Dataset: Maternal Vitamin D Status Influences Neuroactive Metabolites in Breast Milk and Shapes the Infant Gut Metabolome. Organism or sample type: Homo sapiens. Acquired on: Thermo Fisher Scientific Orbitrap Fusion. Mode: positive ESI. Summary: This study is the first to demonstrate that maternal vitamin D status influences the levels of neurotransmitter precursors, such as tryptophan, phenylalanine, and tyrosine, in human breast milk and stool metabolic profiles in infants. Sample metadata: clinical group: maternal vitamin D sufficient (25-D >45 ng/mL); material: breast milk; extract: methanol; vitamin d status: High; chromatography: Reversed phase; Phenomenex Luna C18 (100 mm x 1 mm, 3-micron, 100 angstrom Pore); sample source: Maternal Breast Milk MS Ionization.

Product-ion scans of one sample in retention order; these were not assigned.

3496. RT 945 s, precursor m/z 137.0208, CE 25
# peak_mz	Abund
95.0493	175
109.0108	1000

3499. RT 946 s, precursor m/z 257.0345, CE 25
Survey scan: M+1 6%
# peak_mz	Abund
61.0812	393
78.0911	367
121.1435	312
182.0961	469
188.0126	528
202.0777	1000
241.2121	348

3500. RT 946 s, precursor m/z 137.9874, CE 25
# peak_mz	Abund
95.0491	260
96.0525	155
109.0108	185
110.0140	827
111.0064	1000

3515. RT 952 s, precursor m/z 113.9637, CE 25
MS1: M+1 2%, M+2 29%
# peak_mz	Abund
68.0495	507
69.0699	1000
79.0542	674
80.0345	638
86.0600	693
90.9477	330
96.0808	560
99.0060	423
100.0060	347

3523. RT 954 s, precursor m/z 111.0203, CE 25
# peak_mz	Abund
72.9371	80
77.9988	279
87.0041	1000
88.0043	431
90.9477	119
96.0093	46
97.0095	104
108.9583	58

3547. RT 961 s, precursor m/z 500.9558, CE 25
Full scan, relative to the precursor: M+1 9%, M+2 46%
# peak_mz	Abund
70.9801	318
90.9189	290
144.9053	271
202.0777	1000
250.2805	297
268.8354	269
398.0738	356
408.9636	322
415.2577	319

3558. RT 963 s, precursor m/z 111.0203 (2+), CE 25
# peak_mz	Abund
72.9372	49
77.9988	292
87.0041	1000
87.5056	56
88.0043	404
89.5068	66
90.9477	59
96.0093	50
97.0095	119
98.5120	250
99.5122	150
113.9636	661
115.9640	173
116.9717	54
131.9742	251
133.9745	78

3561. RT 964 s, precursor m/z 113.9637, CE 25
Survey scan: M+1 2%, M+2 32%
# peak_mz	Abund
55.0180	350
69.0699	1000
71.0292	662
72.0810	362
79.0542	589
86.0601	625
90.0009	400
91.0577	288
96.0807	769

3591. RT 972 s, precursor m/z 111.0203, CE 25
# peak_mz	Abund
69.0448	74
72.9371	100
87.0040	1000
88.0041	83
90.9478	176
96.0093	496
97.0095	484
99.0136	45
106.0148	112
108.9582	94
111.0202	82

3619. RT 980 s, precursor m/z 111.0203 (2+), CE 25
# peak_mz	Abund
77.9988	270
87.0041	1000
87.5057	48
88.0042	467
89.5068	130
90.9477	72
97.0095	97
98.5120	263
99.5122	155
113.9636	686
115.9640	206
116.9718	49
131.9742	265
133.9747	74

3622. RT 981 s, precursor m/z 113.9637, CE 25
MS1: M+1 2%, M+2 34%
# peak_mz	Abund
68.0496	487
69.0699	804
71.0292	1000
79.0543	749
86.0600	645
90.0008	521
90.9477	400
91.0012	490
91.0574	355
96.0808	770

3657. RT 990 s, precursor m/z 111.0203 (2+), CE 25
# peak_mz	Abund
69.0448	63
87.0041	1000
87.5057	73
88.0042	52
90.9478	75
96.0093	515
97.0095	543
98.5120	733
99.0134	52
99.5122	168
106.0148	115
108.5175	268
108.9582	42
111.0203	101
113.9636	741
115.9640	208
116.9719	77
131.9742	583
133.9746	140
154.9902	169
156.9907	58

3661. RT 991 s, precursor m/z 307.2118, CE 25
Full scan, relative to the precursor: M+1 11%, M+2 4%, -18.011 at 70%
# peak_mz	Abund
69.0943	80
92.0084	65
153.0032	313
155.0190	192
155.1969	63
171.0139	1000
172.0132	98
196.8706	70
202.0777	223
205.0179	74
220.1933	67
221.1021	207
223.1182	154
232.8121	68
233.2673	71
239.1129	519
240.1130	75
287.8326	66
289.2015	188
298.2495	65
307.2119	494

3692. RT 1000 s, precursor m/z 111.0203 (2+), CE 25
# peak_mz	Abund
77.9988	241
87.0040	1000
88.0042	404
89.5068	104
90.9477	78
96.0093	53
97.0095	124
98.5120	214
99.5121	178
113.9636	675
115.9640	180
131.9742	255
133.9744	72

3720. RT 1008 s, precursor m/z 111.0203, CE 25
# peak_mz	Abund
69.0448	55
72.9371	71
77.9988	308
87.0041	1000
88.0042	494
90.9477	135
96.0093	57
97.0095	138
108.9583	63

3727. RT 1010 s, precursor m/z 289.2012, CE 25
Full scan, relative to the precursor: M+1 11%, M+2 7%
# peak_mz	Abund
118.9426	77
127.9919	406
136.9532	135
143.9868	182
146.0024	1000
147.8307	83
150.9313	122
150.9380	128
155.9876	91
171.0137	141
173.9973	166
190.1563	76
192.0079	798
202.0777	250
209.0123	85
210.0185	328
213.7598	80
227.2007	88
238.2796	91
246.0551	343
271.1691	80

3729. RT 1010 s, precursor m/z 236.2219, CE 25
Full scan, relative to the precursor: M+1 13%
# peak_mz	Abund
59.0492	160
61.0727	141
172.9772	288
175.0753	163
192.8060	169
195.0876	1000
202.0777	474

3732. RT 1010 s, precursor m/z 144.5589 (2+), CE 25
# peak_mz	Abund
62.9291	158
70.0651	88
84.0444	57
98.0600	286
99.0441	50
100.0755	41
121.9660	1000
122.0191	79
173.5454	66
202.0777	86

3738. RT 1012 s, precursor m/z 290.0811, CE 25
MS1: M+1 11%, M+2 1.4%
# peak_mz	Abund
74.9188	72
74.9266	65
92.1057	69
96.0494	65
100.1119	84
118.9423	83
131.9355	80
143.9867	119
146.0023	1000
169.0185	293
173.9971	119
185.0257	177
192.0078	130
201.0570	85
202.0777	225
210.0184	731
215.8636	81
246.0544	143
263.0939	729
286.1101	173
290.0817	265

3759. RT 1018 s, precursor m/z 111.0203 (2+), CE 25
# peak_mz	Abund
69.0448	40
72.9372	47
77.9988	304
87.0040	1000
87.5056	56
88.0042	491
89.5068	99
90.9477	71
96.0093	45
97.0095	116
98.5120	270
99.5121	160
113.9636	679
115.9640	187
116.9717	44
131.9742	310
133.9746	93

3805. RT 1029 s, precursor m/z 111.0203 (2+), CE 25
# peak_mz	Abund
69.0448	55
72.9371	45
77.9988	289
87.0040	1000
87.5056	58
88.0042	439
89.5067	83
90.9477	73
96.0094	49
97.0095	107
98.5120	248
99.5121	156
113.9636	711
115.9640	198
116.9718	56
131.9741	263
133.9746	83

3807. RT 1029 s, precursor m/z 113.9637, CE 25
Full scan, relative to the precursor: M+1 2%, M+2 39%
# peak_mz	Abund
68.0496	579
69.0699	703
71.0292	486
79.0544	558
80.0342	507
85.8743	285
86.0601	1000
96.0808	859
99.0056	511

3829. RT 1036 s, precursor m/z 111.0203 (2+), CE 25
# peak_mz	Abund
69.0448	66
72.9372	46
87.0041	1000
87.5056	45
88.0042	69
88.5032	43
90.9477	62
96.0093	434
97.0095	534
98.5120	878
99.0133	77
99.5121	193
106.0148	133
108.5175	301
111.0202	116
113.9636	695
115.9640	193
116.9718	76
131.9742	552
133.9745	123
154.9902	188
156.9905	45
173.5438	52

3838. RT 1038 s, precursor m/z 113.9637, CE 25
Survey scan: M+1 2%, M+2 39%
# peak_mz	Abund
53.8997	327
55.0542	337
68.0495	689
69.0701	683
71.0291	879
72.9372	402
79.0543	947
86.0601	838
91.0010	586
96.0807	1000

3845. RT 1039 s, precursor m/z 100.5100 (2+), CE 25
# peak_mz	Abund
55.0543	123
59.0492	44
60.0444	1000
83.0855	92

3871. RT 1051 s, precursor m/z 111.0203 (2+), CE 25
# peak_mz	Abund
69.0448	62
72.9371	51
77.9988	303
87.0041	1000
87.5056	58
88.0043	553
89.5068	115
90.9477	80
96.0093	52
97.0095	167
98.5120	308
99.5122	156
108.9582	40
113.9636	763
115.9640	206
116.9718	66
131.9742	273
133.9745	83

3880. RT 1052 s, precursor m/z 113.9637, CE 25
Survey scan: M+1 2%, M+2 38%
# peak_mz	Abund
68.0496	415
69.0699	1000
71.0291	409
72.9628	264
78.9756	263
79.0543	723
80.0345	323
86.0601	793
94.0454	347
96.0807	757
100.0057	466

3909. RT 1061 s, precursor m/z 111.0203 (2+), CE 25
# peak_mz	Abund
69.0448	95
72.9371	63
87.0041	1000
87.5056	63
88.0042	75
88.5032	40
90.9477	78
96.0093	491
97.0095	676
98.5120	961
99.0134	49
99.5122	193
100.0111	42
106.0148	140
108.5175	353
108.9583	47
111.0202	189
113.9636	795
115.9640	261
116.9718	83
131.9742	625
133.9745	157
154.9901	183
156.9905	66

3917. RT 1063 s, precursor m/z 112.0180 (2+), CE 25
# peak_mz	Abund
78.9989	44
79.9967	71
88.0043	1000
88.5032	188
88.5061	94
89.0020	839
90.5072	68
91.5046	48
97.0095	452
98.0072	214
99.5122	390
100.0110	49
100.5099	283
115.9640	431
116.9621	53
116.9719	145
117.9594	284
118.9675	75
127.7623	42
133.9747	208
135.9701	113
138.9798	63
140.9755	50
150.9414	49
166.8917	42
173.5477	43
202.0777	107

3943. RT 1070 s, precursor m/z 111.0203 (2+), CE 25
# peak_mz	Abund
69.0448	107
72.9372	64
77.9987	50
87.0041	973
87.5057	54
88.0041	46
88.5031	65
89.5066	43
90.9477	92
96.0093	577
96.5108	45
97.0095	617
98.5120	1000
99.0133	75
99.5122	217
106.0147	152
108.5175	319
108.9582	63
111.0202	151
113.9636	857
115.9640	297
116.9718	91
131.9742	643
133.9746	174
138.9800	48
154.9902	213
156.9907	64
